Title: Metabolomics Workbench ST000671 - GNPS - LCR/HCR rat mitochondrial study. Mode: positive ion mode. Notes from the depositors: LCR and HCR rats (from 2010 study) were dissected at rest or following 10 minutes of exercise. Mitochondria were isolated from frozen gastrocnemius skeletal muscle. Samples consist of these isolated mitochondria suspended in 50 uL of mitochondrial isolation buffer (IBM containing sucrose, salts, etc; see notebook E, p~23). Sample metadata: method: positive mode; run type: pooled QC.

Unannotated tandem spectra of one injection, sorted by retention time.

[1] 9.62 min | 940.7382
577.5126|59
577.5382|65
595.4708|205
603.5367|50
621.4623|54
621.4933|195
641.5141|137
905.7311|61
923.7488|262
940.7321|999

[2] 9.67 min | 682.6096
147.1194|31
297.2480|232
369.3528|999
369.3794|49
665.4498|149
665.4664|231
665.5830|264
682.6051|402

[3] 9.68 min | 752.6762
88.1130|46
453.3896|135
467.4027|56
479.4055|250
493.4262|96
535.4726|112
537.5041|52
563.5034|125
577.5197|121
752.6721|999

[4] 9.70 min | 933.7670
59.0619|25
848.6815|200
848.7147|23
873.5925|8
933.7769|999

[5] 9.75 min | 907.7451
59.0632|52
746.6345|75
806.5562|45
822.6640|132
822.6931|79
847.6232|134
847.6633|412
848.6219|46
849.6625|115
907.7477|999

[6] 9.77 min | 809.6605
59.0637|14
184.0740|43
604.5204|18
750.4981|40
750.5774|10
809.6656|999

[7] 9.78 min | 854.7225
507.4546|42
533.4617|42
535.4709|86
559.4791|31
597.4854|31
601.5223|46
771.6523|26
772.6483|433
837.7037|69
854.7159|999

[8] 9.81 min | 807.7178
59.0627|20
184.0712|123
185.0774|22
748.5048|29
807.7162|999

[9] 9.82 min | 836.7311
88.0776|90
88.1128|999
184.0768|245
523.4897|292
551.5166|150
577.5117|697
577.5345|153
605.5459|471
716.4651|114
819.7015|609

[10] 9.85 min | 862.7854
88.1132|141
313.2749|12
339.2875|11
549.4869|58
551.5063|43
575.5044|187
577.5178|97
589.4780|14
603.5357|99
862.7762|999

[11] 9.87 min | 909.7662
59.0612|21
543.4562|36
824.6846|424
909.7572|999

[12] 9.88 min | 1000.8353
100.1141|60
915.6987|11
1000.8331|999
